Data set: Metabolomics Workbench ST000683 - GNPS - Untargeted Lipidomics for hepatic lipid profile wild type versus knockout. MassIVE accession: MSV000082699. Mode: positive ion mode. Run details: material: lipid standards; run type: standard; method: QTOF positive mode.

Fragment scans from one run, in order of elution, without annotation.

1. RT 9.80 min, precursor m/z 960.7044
{173.132;23 177.164;9 255.209;17 259.242;87 357.241;9 639.442;117 643.474;66 823.470;7 925.789;35 943.777;18 943.819;8 960.706;999}

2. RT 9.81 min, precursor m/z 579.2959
{301.142;999 579.293;177}

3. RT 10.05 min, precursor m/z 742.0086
{577.850;252 659.930;101 706.678;18 742.007;999}

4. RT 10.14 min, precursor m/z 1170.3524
{59.063;16 891.258;73 892.253;169 985.772;19 1057.763;27 1075.507;19 1087.545;17 1087.797;12 1087.843;11 1110.542;16 1110.732;15 1117.843;25 1140.735;11 1170.341;999}

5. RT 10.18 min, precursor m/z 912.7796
{453.359;23 467.373;45 481.391;28 483.368;19 565.518;93 579.536;35 593.551;32 607.841;17 608.851;23 612.885;19 819.514;34 849.556;17 865.596;21 912.786;999}

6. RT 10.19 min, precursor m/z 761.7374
{184.072;87 239.232;218 449.475;271 459.496;165 477.457;84 477.500;447 477.528;56 505.478;173 715.712;68 715.752;303 743.710;379 743.741;366 744.701;157 761.738;999}

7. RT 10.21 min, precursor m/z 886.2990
{580.827;43 581.834;493 582.840;53 612.887;24 613.890;259 614.897;24 886.294;999}

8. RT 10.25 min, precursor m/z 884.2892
{554.218;18 578.811;28 579.823;203 580.826;205 581.833;68 582.844;22 610.870;19 611.883;136 612.886;111 613.877;28 783.631;20 802.694;25 824.509;42 884.283;999}

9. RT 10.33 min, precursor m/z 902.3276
{596.856;42 597.863;528 598.865;47 612.886;21 613.891;282 614.894;21 902.323;999}

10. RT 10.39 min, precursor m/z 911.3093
{605.841;14 606.845;192 607.852;233 608.857;216 609.866;170 610.872;132 611.878;97 612.882;57 613.891;20 911.308;999}

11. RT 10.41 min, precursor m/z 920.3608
{612.886;24 613.891;280 614.894;481 615.897;514 616.903;58 920.350;999}

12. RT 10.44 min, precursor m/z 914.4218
{608.862;107 609.867;865 610.874;999 611.879;814 612.886;501 613.893;231}
